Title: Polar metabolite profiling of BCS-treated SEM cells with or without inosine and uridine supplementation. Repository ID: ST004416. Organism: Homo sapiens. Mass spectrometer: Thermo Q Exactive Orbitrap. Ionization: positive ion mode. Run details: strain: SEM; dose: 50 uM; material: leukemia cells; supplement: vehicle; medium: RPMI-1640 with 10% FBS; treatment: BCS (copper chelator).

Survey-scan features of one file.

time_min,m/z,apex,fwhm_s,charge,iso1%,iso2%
8.34,163.071,1.1e5,11,-,-,-
8.36,113.023,7.7e5,18,-,-,-
8.36,345.042,3.3e5,15,-,-,-
8.36,431.059,2.8e5,7,-,-,-
8.36,115.039,2.3e5,18,-,-,-
8.36,389.011,2.3e5,18,-,-,-
8.36,329.047,2.1e5,7,-,-,-
8.36,304.065,1.4e5,10,-,-,-
8.36,200.055,9.9e4,9,-,-,-
8.38,245.077,4.5e5,11,-,-,-
8.38,340.087,3.5e5,11,-,-,-
8.38,363.052,3.3e5,18,-,-,-
8.38,234.080,3.3e5,11,-,-,-
8.38,426.104,3.2e5,8,-,-,-
8.38,145.097,2.9e5,15,-,-,-
8.38,461.016,2.8e5,21,-,-,-
8.38,430.064,2.4e5,20,-,-,-
8.38,364.056,2.1e5,15,-,-,-
8.38,308.097,1.4e5,10,-,-,-
8.40,98.984,5.2e5,5,-,-,-
8.40,74.024,5.1e5,16,-,-,-
8.40,291.068,3.6e5,18,-,-,-
8.40,268.102,3.4e5,30,-,-,-
8.40,134.058,3.3e5,14,-,-,-
8.40,245.113,2.7e5,13,-,-,-
8.40,248.076,2.6e5,24,-,-,-
8.40,415.084,2.4e5,11,-,-,-
8.40,274.103,2.4e5,7,-,-,-
8.40,376.067,2.3e5,18,-,-,-
8.40,71.072,2.1e5,8,-,-,-
8.40,812.611,1.8e5,11,-,-,-
8.40,438.378,1.8e5,14,-,-,-
8.40,128.071,1.0e5,11,-,-,-
8.42,493.111,7.1e5,10,-,-,-
8.42,184.004,6.2e5,9,-,-,-
8.42,184.091,5.5e5,14,-,-,-
8.42,551.073,5.3e5,25,1,35,-
8.42,416.066,3.5e5,16,-,-,-
8.42,154.050,2.7e5,36,-,-,-
8.42,157.061,2.2e5,11,-,-,-
8.44,375.040,8.7e5,30,-,-,-
8.44,184.058,7.2e5,16,-,-,-
8.44,294.081,5.9e5,16,-,-,-
8.44,414.104,3.5e5,24,-,-,-
8.44,227.102,2.9e5,11,-,-,-
8.44,103.955,2.0e5,25,-,-,-
8.44,420.071,1.7e5,8,-,-,-
8.46,507.113,6.7e5,6,-,-,-
8.46,231.097,6.6e5,16,-,-,-
8.46,219.097,5.4e5,7,-,-,-
8.46,136.039,3.8e5,31,-,-,-
8.46,166.063,3.7e5,16,-,-,-
8.46,227.114,2.5e5,6,-,-,-
8.46,396.094,2.3e5,28,-,-,-
8.46,444.134,2.2e5,14,-,-,-
8.46,416.001,1.8e5,18,-,-,-
8.46,133.020,1.3e5,9,-,-,-
8.48,148.010,3.3e5,8,-,-,-
8.48,355.068,3.0e5,14,-,-,-
8.48,85.041,1.9e5,11,-,-,-
8.50,368.091,8.2e5,11,-,-,-
8.50,155.043,7.4e5,9,-,-,-
8.50,339.108,5.8e5,10,-,-,-
8.50,71.073,3.5e5,9,-,-,-
8.50,244.165,2.4e5,51,-,-,-
8.50,166.026,1.9e5,8,-,-,-
8.50,79.043,1.7e5,9,-,-,-
8.52,184.054,4.4e5,16,-,-,-
8.52,80.049,4.0e5,9,-,-,-
8.52,354.336,3.5e5,10,-,-,-
8.52,331.070,2.7e5,6,-,-,-
8.52,384.114,2.7e5,13,-,-,-
8.52,420.318,2.4e5,8,-,-,-
8.52,103.062,2.1e5,7,-,-,-
8.54,184.060,7.4e5,21,-,-,-
8.54,86.096,6.7e5,18,-,-,-
8.54,107.065,5.4e5,10,-,-,-
8.54,222.029,4.9e5,7,-,-,-
8.54,80.973,3.3e5,11,-,-,-
8.54,75.031,3.2e5,8,-,-,-
8.54,130.060,2.8e5,17,-,-,-
8.54,376.042,1.7e5,19,-,-,-
8.55,131.118,7.0e5,30,-,-,-
8.55,148.049,6.5e5,9,-,-,-
8.55,89.055,6.5e5,14,-,-,-
8.55,153.071,6.3e5,13,-,-,-
8.55,154.071,2.7e5,10,-,-,-
8.55,187.081,2.6e5,19,-,-,-
8.55,120.044,2.2e5,36,-,-,-
8.55,400.254,1.8e5,80,-,-,-
8.57,130.088,4.6e5,16,-,-,-
8.57,238.045,3.4e5,6,-,-,-
8.59,119.086,3.5e5,111,-,-,-
8.59,265.112,2.0e5,21,-,-,-
8.59,125.071,1.6e5,22,-,-,-
8.61,184.138,8.7e5,18,-,-,-
8.61,186.053,6.2e5,17,-,-,-
8.61,198.053,3.4e5,9,-,-,-
8.61,79.043,2.7e5,5,-,-,-
8.61,369.118,1.8e5,6,-,-,-
